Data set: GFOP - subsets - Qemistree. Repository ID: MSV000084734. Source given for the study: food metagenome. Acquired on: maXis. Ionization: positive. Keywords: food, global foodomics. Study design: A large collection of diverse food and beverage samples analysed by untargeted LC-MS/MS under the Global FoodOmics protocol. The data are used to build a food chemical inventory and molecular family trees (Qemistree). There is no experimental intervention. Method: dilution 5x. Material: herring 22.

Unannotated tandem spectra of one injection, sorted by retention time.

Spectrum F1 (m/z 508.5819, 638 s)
507.333(226) 508.337(69) 508.478(41) 508.582(999)

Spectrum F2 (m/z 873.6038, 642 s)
175.133(38) 184.073(288) 447.294(23) 873.603(999)

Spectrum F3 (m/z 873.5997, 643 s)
175.135(14) 184.074(103) 389.241(11) 447.295(15) 505.331(12) 563.377(17) 621.416(17) 693.463(14) 693.496(18) 873.602(999)

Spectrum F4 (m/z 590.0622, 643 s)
310.315(58) 587.556(67) 588.544(83) 590.065(999)

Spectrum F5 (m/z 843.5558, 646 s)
87.046(19) 184.074(181) 200.123(19) 475.286(20) 533.325(23) 649.411(14) 707.462(16) 820.555(21) 841.584(16) 843.556(999)

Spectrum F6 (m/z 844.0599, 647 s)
87.044(25) 184.074(162) 200.123(23) 417.243(31) 475.285(25) 649.411(23) 709.478(21) 820.569(20) 821.054(19) 844.057(999)

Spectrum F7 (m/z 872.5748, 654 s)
184.074(107) 534.348(23) 649.421(29) 870.588(29) 872.579(999)

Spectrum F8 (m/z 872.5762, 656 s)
184.076(35) 359.200(15) 591.368(14) 649.413(17) 735.499(57) 736.489(19) 765.499(20) 850.070(15) 870.115(18) 872.577(999)

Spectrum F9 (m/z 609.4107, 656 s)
280.265(48) 308.298(36) 310.310(52) 409.267(26) 607.530(55) 609.415(999)

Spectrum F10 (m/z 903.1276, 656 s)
389.250(17) 447.288(15) 563.385(17) 621.426(16) 735.496(443) 736.500(206) 737.521(55) 872.578(28) 901.617(101) 903.124(999)

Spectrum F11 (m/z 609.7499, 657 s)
280.266(24) 310.308(24) 389.246(21) 563.377(30) 607.523(40) 609.748(999)

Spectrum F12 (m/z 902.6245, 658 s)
117.091(22) 389.253(17) 447.293(22) 505.339(19) 735.496(263) 736.498(148) 737.503(49) 738.510(19) 873.071(20) 902.622(999)

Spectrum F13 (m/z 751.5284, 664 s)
184.079(10) 264.268(11) 469.281(6) 577.515(10) 611.508(9) 751.528(999)

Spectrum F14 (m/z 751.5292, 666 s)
124.086(34) 469.287(20) 495.297(58) 496.309(19) 497.309(58) 577.511(26) 578.518(19) 611.502(28) 751.532(999)

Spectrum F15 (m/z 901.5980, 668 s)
87.045(21) 200.123(15) 475.292(14) 533.330(18) 649.416(16) 823.537(14) 879.096(15) 899.125(21) 899.619(20) 901.597(999)

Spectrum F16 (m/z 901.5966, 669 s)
417.254(21) 475.295(25) 591.373(15) 649.419(22) 765.500(14) 766.508(17) 823.540(16) 881.588(13) 899.121(19) 901.599(999)

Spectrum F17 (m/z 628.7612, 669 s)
625.295(37) 628.758(999)

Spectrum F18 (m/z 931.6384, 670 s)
157.102(30) 447.293(27) 902.094(25) 931.643(999)

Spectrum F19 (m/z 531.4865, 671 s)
531.397(80) 531.488(999)

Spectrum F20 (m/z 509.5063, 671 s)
253.260(113) 254.248(982) 255.254(377) 271.275(101) 281.297(114) 282.279(999) 283.282(177) 299.305(125) 310.313(85) 507.333(205)

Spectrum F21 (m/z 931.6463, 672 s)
175.133(13) 244.166(13) 313.198(13) 621.415(21) 679.456(13) 853.595(12) 931.644(999)

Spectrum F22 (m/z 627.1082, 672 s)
117.093(80) 447.298(76) 496.319(80) 542.015(108) 623.378(80) 624.034(999) 624.379(187) 625.053(131) 625.317(92) 625.402(100)

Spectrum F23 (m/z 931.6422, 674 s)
117.088(11) 186.126(17) 505.334(14) 621.421(13) 679.466(18) 737.509(11) 845.037(11) 928.133(12) 931.643(999)

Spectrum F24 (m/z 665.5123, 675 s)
663.461(12) 663.510(12) 665.511(999)

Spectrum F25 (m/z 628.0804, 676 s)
380.253(98) 505.339(74) 613.070(114) 625.027(164) 625.301(212) 625.392(113) 628.079(999)

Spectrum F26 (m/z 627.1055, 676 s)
380.247(107) 409.272(75) 505.332(73) 560.023(71) 612.743(103) 624.034(999) 624.399(100) 625.038(174) 625.306(146) 625.396(167)

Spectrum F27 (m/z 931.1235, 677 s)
87.045(20) 200.122(13) 206.139(16) 233.174(13) 417.249(20) 534.349(15) 591.373(25) 928.148(18) 928.641(14) 931.120(999)

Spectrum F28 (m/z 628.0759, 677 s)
438.302(46) 467.310(57) 625.046(52) 625.289(149) 628.078(999)

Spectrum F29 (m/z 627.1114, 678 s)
342.218(82) 542.014(114) 612.735(113) 613.080(88) 623.376(100) 624.034(999) 624.379(256) 625.043(73) 625.289(99) 625.391(86)

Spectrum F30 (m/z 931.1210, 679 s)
87.045(15) 200.123(15) 649.414(22) 650.418(11) 765.492(17) 823.553(13) 881.562(12) 928.134(14) 928.624(13) 931.121(999)

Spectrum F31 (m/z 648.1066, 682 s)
264.266(48) 389.256(28) 648.107(999)

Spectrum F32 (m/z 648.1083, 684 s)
264.272(24) 409.263(16) 438.289(19) 467.311(27) 525.346(16) 645.495(18) 648.107(999)

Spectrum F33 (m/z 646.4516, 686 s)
380.248(999) 438.290(793) 466.809(481) 632.096(980) 632.418(680) 632.749(668)

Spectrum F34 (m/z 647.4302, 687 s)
371.239(42) 389.251(70) 409.259(56) 438.291(73) 447.295(39) 467.304(54) 467.808(74) 563.376(51) 632.758(56) 647.424(999)

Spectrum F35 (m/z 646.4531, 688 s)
264.270(491) 331.212(539) 389.249(732) 438.295(545) 438.792(417) 466.309(411) 563.379(582) 621.414(668) 632.095(999) 632.411(427)

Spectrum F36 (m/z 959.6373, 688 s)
475.293(26) 505.345(17) 591.372(16) 649.420(15) 708.461(15) 823.545(16) 881.589(17) 957.167(23) 957.671(28) 959.640(999)

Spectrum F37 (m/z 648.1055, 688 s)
409.263(13) 438.792(11) 447.297(8) 467.307(14) 496.325(7) 505.327(10) 632.082(14) 632.420(8) 632.767(11) 648.105(999)

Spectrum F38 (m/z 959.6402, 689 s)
99.082(17) 117.090(19) 186.128(16) 200.123(29) 533.329(16) 591.380(17) 649.411(29) 707.463(18) 881.585(27) 959.639(999)

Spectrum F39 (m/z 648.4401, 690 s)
264.270(9) 282.312(10) 438.791(10) 447.297(12) 475.292(8) 505.342(11) 621.410(9) 632.089(13) 632.419(17) 648.441(999)

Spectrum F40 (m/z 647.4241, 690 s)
175.134(35) 273.184(29) 380.748(41) 467.294(31) 621.408(32) 632.092(49) 632.761(38) 633.086(35) 647.425(999)

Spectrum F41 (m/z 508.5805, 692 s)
505.319(48) 508.582(999)

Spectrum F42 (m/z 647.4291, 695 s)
264.272(133) 467.316(120) 647.420(999)

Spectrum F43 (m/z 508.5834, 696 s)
507.327(74) 508.344(48) 508.582(999)

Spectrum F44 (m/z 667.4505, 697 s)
651.766(22) 664.500(88) 665.460(21) 665.509(22) 667.452(999)

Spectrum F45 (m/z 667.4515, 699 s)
389.255(18) 438.294(18) 447.295(15) 467.313(25) 651.441(29) 651.776(28) 652.444(25) 664.506(36) 667.450(999)

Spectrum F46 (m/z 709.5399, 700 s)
639.493(7) 706.479(7) 707.499(6) 709.539(999)

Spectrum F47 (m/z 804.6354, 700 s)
184.073(26) 639.502(13) 663.489(7) 801.490(10) 802.218(9) 802.479(6) 804.634(999)

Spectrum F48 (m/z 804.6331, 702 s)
167.985(13) 184.073(29) 264.270(14) 639.496(16) 640.501(12) 802.199(14) 802.873(11) 804.633(999)

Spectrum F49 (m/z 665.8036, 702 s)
186.128(277) 409.270(559) 423.268(273) 438.289(758) 481.302(280) 506.351(319) 533.337(306) 651.438(999) 651.765(612) 652.114(758)

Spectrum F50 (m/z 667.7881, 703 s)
117.091(7) 186.113(7) 380.248(12) 409.265(9) 438.284(7) 467.320(12) 651.431(16) 651.770(32) 652.110(17) 667.789(999)

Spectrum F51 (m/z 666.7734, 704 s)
117.090(25) 389.252(26) 438.288(27) 505.334(26) 563.386(30) 651.433(82) 651.768(65) 652.110(46) 652.439(33) 666.773(999)

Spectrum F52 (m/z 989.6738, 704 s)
988.430(31) 988.663(892) 989.165(999) 989.348(26) 989.475(35) 989.675(789)

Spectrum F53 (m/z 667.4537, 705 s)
351.226(12) 380.246(8) 389.251(9) 409.269(14) 438.286(16) 467.307(10) 467.811(10) 651.429(11) 652.099(15) 667.452(999)

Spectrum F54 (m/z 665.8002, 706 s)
389.251(631) 409.267(907) 438.283(985) 447.300(822) 467.314(850) 505.330(694) 651.431(971) 652.103(730) 652.449(999) 663.467(829)

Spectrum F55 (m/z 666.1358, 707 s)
439.213(188) 447.288(224) 467.303(172) 495.266(999) 551.329(493) 552.328(211) 607.391(382) 608.390(225) 651.433(240) 663.451(202)

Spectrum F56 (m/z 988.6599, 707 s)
988.663(999) 988.995(77)

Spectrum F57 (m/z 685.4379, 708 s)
685.437(999)

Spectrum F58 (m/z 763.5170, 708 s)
101.071(999) 102.072(58) 184.073(32) 239.245(35) 623.502(272) 624.508(115)

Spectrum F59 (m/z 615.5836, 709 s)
615.467(33) 615.583(999)

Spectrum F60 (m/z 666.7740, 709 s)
439.204(387) 495.267(999) 496.270(542) 551.329(765) 552.334(579) 607.391(406) 608.395(372) 663.453(161) 664.466(173) 666.773(357)
